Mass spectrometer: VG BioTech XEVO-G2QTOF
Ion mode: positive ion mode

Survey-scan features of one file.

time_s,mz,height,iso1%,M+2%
605,109.523,3.0e2,-,-
605,140.994,4.1e2,-,-
605,141.959,3.4e2,-,-
605,131.533,3.8e2,-,-
605,149.988,3.1e2,-,-
605,112.519,5.9e2,-,-
606,143.960,3.5e2,-,-
606,186.957,4.9e2,-,-
606,186.983,3.7e2,-,-
606,141.956,2.9e2,-,-
606,182.961,5.3e2,-,-
607,100.510,2.7e2,-,-
607,113.018,4.9e2,-,-
607,182.985,4.6e2,-,-
607,154.990,3.8e2,-,-
608,186.988,2.9e2,-,-
608,142.993,2.7e2,-,-
608,195.993,4.8e2,-,-
608,291.255,3.0e2,-,-
608,109.520,3.2e2,-,-
608,171.148,3.1e2,-,-
608,143.961,2.7e2,-,-
608,154.989,2.7e2,-,-
609,149.990,2.8e2,-,-
610,110.520,2.9e2,-,-
610,131.532,3.4e2,-,-
610,182.961,5.7e2,-,-
610,141.983,3.5e2,-,-
610,186.981,4.7e2,-,-
610,154.990,3.6e2,-,-
610,277.176,3.3e2,-,-
611,496.337,3.3e2,-,-
611,182.984,4.2e2,-,-
611,110.522,4.5e2,-,-
611,186.960,4.0e2,-,-
611,149.989,3.1e2,-,-
611,186.953,3.5e2,-,-
612,112.516,3.0e2,-,-
612,100.509,3.6e2,-,-
612,140.995,3.7e2,-,-
614,154.967,2.9e2,-,-
614,111.045,2.7e2,-,-
614,182.985,5.0e2,-,-
615,185.116,3.3e2,-,-
615,143.961,2.9e2,-,-
615,156.990,2.7e2,-,-
615,129.055,4.0e2,-,-
616,149.988,2.6e2,-,-
616,113.017,4.6e2,-,-
616,141.959,2.8e2,-,-
616,140.994,4.0e2,-,-
617,186.978,3.0e2,-,-
617,109.522,3.1e2,-,-
617,154.964,3.0e2,-,-
617,149.985,3.0e2,-,-
618,141.960,3.3e2,-,-
618,171.147,2.9e2,-,-
618,205.195,3.6e2,-,-
618,141.983,3.2e2,-,-
618,186.958,2.9e2,-,-
618,126.970,2.8e2,-,-
619,154.987,2.7e2,-,-
619,100.511,3.3e2,-,-
619,100.509,2.9e2,-,-
620,110.521,3.7e2,-,-
620,224.987,3.2e2,-,-
620,112.519,6.3e2,-,-
620,140.996,4.6e2,-,-
620,141.983,3.7e2,-,-
621,126.972,3.4e2,-,-
621,171.148,3.3e2,-,-
621,165.983,2.7e2,-,-
621,154.965,3.3e2,-,-
622,143.959,3.8e2,-,-
622,156.990,3.0e2,-,-
622,186.957,4.2e2,-,-
622,186.982,6.3e2,-,-
622,154.969,6.1e2,-,-
622,317.118,4.7e2,16,-
622,149.990,3.1e2,-,-
623,182.988,2.8e2,-,-
623,141.985,2.9e2,-,-
623,276.055,2.7e2,-,-
623,110.521,3.2e2,-,-
624,317.111,3.2e2,-,-
624,141.958,3.5e2,-,-
624,158.961,6.1e2,-,-
624,150.026,2.6e2,-,-
624,171.148,2.8e2,-,-
625,141.987,3.5e2,-,-
625,182.983,2.8e2,-,-
625,301.143,5.3e2,-,-
625,276.055,4.3e2,-,-
625,149.988,3.4e2,-,-
625,178.991,3.2e2,-,-
626,280.161,2.9e2,-,-
626,110.521,2.9e2,-,-
626,110.520,3.4e2,-,-
626,144.983,2.9e2,-,-
626,141.984,3.7e2,-,-
627,131.532,4.0e2,-,-
627,140.994,5.3e2,-,-
627,171.149,2.6e2,-,-
627,178.994,3.0e2,-,-
628,154.966,5.3e2,-,-
628,205.084,3.6e2,-,-
628,186.958,3.0e2,-,-
628,182.986,5.4e2,-,-
628,154.990,2.7e2,-,-
628,110.521,3.4e2,-,-
628,100.509,3.3e2,-,-
628,131.533,3.9e2,-,-
628,114.017,2.8e2,-,-
628,126.973,4.1e2,-,-
629,113.019,5.6e2,-,-
629,154.970,4.3e2,-,-
629,110.521,3.3e2,-,-
629,186.955,2.7e2,-,-
629,100.511,4.2e2,-,-
630,224.991,3.1e2,-,-
630,143.959,2.9e2,-,-
630,171.151,3.0e2,-,-
630,284.910,3.2e2,-,-
630,126.973,2.9e2,-,-
631,156.991,2.8e2,-,-
631,142.992,2.7e2,-,-
631,149.991,3.6e2,-,-
631,141.984,4.1e2,-,-
631,201.977,2.8e2,-,-
631,158.961,5.4e2,-,-
631,112.522,3.7e2,-,-
632,131.533,4.7e2,-,-
632,156.989,2.9e2,-,-
632,144.983,3.3e2,-,-
633,186.979,6.3e2,-,-
633,224.990,3.7e2,-,-
633,284.915,2.6e2,-,-
633,126.973,3.2e2,-,-
633,154.991,2.8e2,-,-
633,109.522,3.0e2,-,-
633,178.988,2.7e2,-,-
633,154.966,5.6e2,-,-
634,149.027,5.1e2,-,-
634,143.960,3.8e2,-,-
634,156.992,3.3e2,-,-
634,131.534,4.9e2,-,-
634,149.989,4.2e2,-,-
634,178.992,4.4e2,-,-
634,160.985,2.9e2,-,-
635,110.522,3.1e2,-,-
635,284.911,2.8e2,-,-
635,158.966,3.1e2,-,-
636,154.969,4.3e2,-,-
636,183.964,2.8e2,-,-
636,141.960,4.3e2,-,-
637,178.990,3.7e2,-,-
637,171.150,3.5e2,-,-
637,182.984,4.6e2,-,-
638,126.975,2.7e2,-,-
638,140.996,4.8e2,-,-
638,100.510,3.3e2,-,-
638,186.956,2.8e2,-,-
638,154.966,5.6e2,-,-
638,182.985,4.2e2,-,-
639,141.984,5.1e2,-,-
639,137.966,2.8e2,-,-
639,158.964,4.1e2,-,-
639,154.971,3.4e2,-,-
639,171.147,3.0e2,-,-
639,126.972,3.6e2,-,-
640,131.533,4.4e2,-,-
640,224.990,3.4e2,-,-
640,110.525,3.3e2,-,-
640,140.994,4.4e2,-,-
640,183.966,3.2e2,-,-
640,149.027,2.7e2,-,-
641,143.957,2.9e2,-,-
641,154.968,5.2e2,-,-
641,156.990,2.8e2,-,-
641,149.024,4.2e2,-,-
641,186.956,2.7e2,-,-
641,126.974,3.5e2,-,-
642,112.521,5.3e2,-,-
642,171.149,3.4e2,-,-
642,109.023,2.6e2,-,-
642,140.998,3.4e2,-,-
642,131.534,2.7e2,-,-
643,141.986,3.5e2,-,-
643,108.024,3.1e2,-,-
643,154.991,2.6e2,-,-
643,171.152,3.4e2,-,-
643,141.983,2.9e2,-,-
643,110.522,2.9e2,-,-
643,195.996,5.5e2,-,-
643,224.990,3.5e2,-,-
643,140.997,3.0e2,-,-
644,143.961,2.9e2,-,-
644,149.987,2.9e2,-,-
644,126.972,3.0e2,-,-
645,279.091,2.9e2,-,-
645,186.980,4.1e2,-,-
645,149.022,3.0e2,-,-
645,195.994,5.5e2,-,-
645,186.957,3.3e2,-,-
645,149.989,3.1e2,-,-
646,186.985,3.5e2,-,-
646,141.960,2.8e2,-,-
646,182.966,6.2e2,-,-
646,126.973,2.9e2,-,-
647,186.981,4.5e2,-,-
647,131.534,2.9e2,-,-
647,182.959,4.4e2,-,-
647,186.958,3.1e2,-,-
647,112.517,3.1e2,-,-
647,111.523,4.7e2,-,-
647,195.992,4.9e2,-,-
647,182.986,3.8e2,-,-
648,158.962,4.8e2,-,-
648,113.015,4.4e2,-,-
648,140.994,2.9e2,-,-
648,171.150,4.7e2,-,-
649,113.016,3.9e2,-,-
649,112.519,4.0e2,-,-
649,186.984,3.0e2,-,-
649,110.521,4.5e2,-,-
649,141.982,3.5e2,-,-
649,158.961,3.1e2,-,-
650,111.521,6.4e2,-,-
650,139.985,2.9e2,-,-
651,131.532,2.9e2,-,-
651,174.131,3.4e2,-,-
651,112.521,2.6e2,-,-
652,368.427,3.9e2,-,-
652,550.429,4.1e2,-,-
652,550.437,5.2e2,-,-
652,655.272,3.4e2,38,-
652,171.147,4.7e2,-,-
653,639.276,3.9e2,-,-
653,692.625,2.9e2,-,-
653,139.989,5.4e2,-,-
653,284.914,2.9e2,-,-
653,640.292,5.5e2,-,-
653,570.456,2.8e2,-,-
653,111.520,4.2e2,-,-
653,354.284,3.0e2,-,-
654,111.522,6.6e2,-,-
654,170.095,3.8e2,-,-
654,403.240,6.5e2,40,-
654,640.278,6.6e2,-,-
654,657.284,2.9e2,-,-
654,329.161,6.6e2,-,-
654,182.962,5.3e2,-,-
654,249.205,3.9e2,-,-
654,235.170,3.5e2,-,-
654,110.521,2.8e2,-,-
654,571.605,5.4e2,-,-
654,526.429,2.8e2,-,-
654,279.161,3.7e2,-,-
655,113.016,4.0e2,-,-
655,284.910,3.3e2,-,-
655,139.987,2.9e2,-,-
655,570.599,6.0e2,-,-
655,187.128,4.6e2,-,-
655,361.221,3.5e2,-,-
655,284.917,2.7e2,-,-
655,146.980,4.9e2,-,-
655,249.206,3.4e2,-,-
655,658.505,3.8e2,-,-
655,377.326,4.1e2,-,-
655,214.093,3.4e2,-,-
656,219.178,3.6e2,-,-
656,228.198,3.0e2,-,-
656,338.346,6.3e2,-,-
656,526.436,4.6e2,-,-
656,703.545,2.7e2,-,-
656,282.281,5.6e2,-,-
656,458.357,2.7e2,-,-
656,482.399,3.7e2,-,-
656,284.914,3.6e2,-,-
656,361.227,2.7e2,-,-
656,179.062,3.3e2,-,-
656,339.345,2.9e2,-,-
657,655.274,6.3e2,51,-
657,702.531,4.5e2,-,-
657,746.560,3.8e2,-,-
657,205.085,3.8e2,-,-
657,111.521,3.4e2,-,-
657,526.431,6.5e2,-,-
657,279.161,6.4e2,-,-
657,546.400,4.3e2,-,-
657,333.303,4.0e2,-,-
657,502.375,3.8e2,-,-
657,207.159,2.9e2,-,-
657,133.081,2.6e2,-,-
657,570.460,6.1e2,32,-
657,136.022,4.5e2,-,-
657,336.325,3.7e2,-,-
657,223.995,2.9e2,-,-
657,184.988,2.9e2,-,-
657,688.511,3.1e2,-,-
657,598.637,3.2e2,-,-
657,142.097,3.2e2,-,-
657,377.327,5.4e2,-,-
657,688.523,3.3e2,-,-
657,209.191,2.9e2,-,-
657,284.909,2.8e2,-,-
658,199.179,5.3e2,-,-
658,746.566,5.7e2,-,-
658,150.028,3.0e2,-,-
658,738.427,2.9e2,46,-
658,644.499,4.4e2,-,-
658,182.192,3.0e2,-,-
658,694.415,3.7e2,51,-
658,703.553,3.2e2,-,-
658,205.087,3.7e2,-,-
658,111.118,3.2e2,-,-
658,600.472,5.4e2,-,-
658,694.405,4.9e2,-,-
658,377.322,4.7e2,-,-
658,219.175,3.8e2,-,-
658,502.372,3.4e2,-,-
658,199.183,3.1e2,-,-
658,207.155,2.6e2,-,-
658,187.127,6.0e2,-,-
658,282.283,4.7e2,-,-
658,428.336,3.3e2,37,-
659,651.382,3.2e2,-,-
659,650.366,3.0e2,64,-
659,336.324,4.0e2,-,-
659,458.346,2.8e2,-,-
659,650.377,5.8e2,-,-
659,607.354,3.8e2,-,-
659,339.348,2.9e2,-,-
659,626.670,6.2e2,-,-
659,251.187,4.3e2,-,-
659,615.485,3.5e2,37,-
659,249.206,6.0e2,-,-
659,606.352,5.9e2,-,-
659,279.157,4.9e2,-,-
659,228.195,3.2e2,-,-
659,557.447,2.9e2,-,-
659,109.101,2.7e2,-,-
659,562.325,6.5e2,-,-
659,212.164,5.5e2,-,-
659,282.274,5.1e2,-,-
659,182.191,4.1e2,-,-
659,607.345,3.6e2,-,-
659,236.170,3.1e2,-,-
659,212.167,6.5e2,-,-
659,600.465,5.7e2,-,-
659,179.064,4.7e2,-,-
660,271.187,3.6e2,-,-
660,556.447,6.3e2,-,-
660,195.138,4.2e2,-,-
660,599.410,3.4e2,-,-
660,394.349,3.2e2,-,-
660,606.367,3.1e2,-,-
660,271.185,2.8e2,-,-
660,181.128,2.8e2,-,-
660,790.588,5.3e2,-,-
660,282.280,4.7e2,-,-
660,205.084,2.8e2,-,-
660,518.297,5.3e2,-,-
660,133.081,4.4e2,-,-
660,465.379,3.3e2,38,-
660,571.482,2.8e2,-,-
660,103.075,2.7e2,-,-
660,219.177,3.4e2,-,-
660,469.394,4.8e2,19,-
660,282.284,4.0e2,-,-
661,199.182,6.3e2,-,-
661,527.434,5.8e2,-,-
661,219.173,2.9e2,-,-
661,571.463,5.4e2,-,-
661,102.093,3.2e2,-,-
661,320.295,3.1e2,-,-
661,407.335,6.1e2,-,-
661,747.570,5.0e2,-,-
661,275.259,3.6e2,-,-
661,133.084,3.4e2,-,-
661,660.524,2.8e2,-,-
661,452.392,2.7e2,-,-
661,615.479,4.2e2,-,-
661,445.122,2.8e2,-,-
661,659.510,6.5e2,-,-
661,111.023,5.0e2,-,-
661,679.445,3.5e2,-,-
661,790.601,3.5e2,-,-
662,394.353,6.6e2,32,-
662,380.342,4.9e2,-,-
662,207.160,4.8e2,-,-
662,179.064,3.6e2,-,-
662,425.369,3.2e2,-,-
662,364.312,2.9e2,-,-
662,626.668,2.8e2,-,-
662,167.034,2.7e2,-,-
662,271.188,3.0e2,-,-
662,723.467,3.3e2,-,-
662,251.184,3.2e2,-,-
662,790.592,3.9e2,-,-
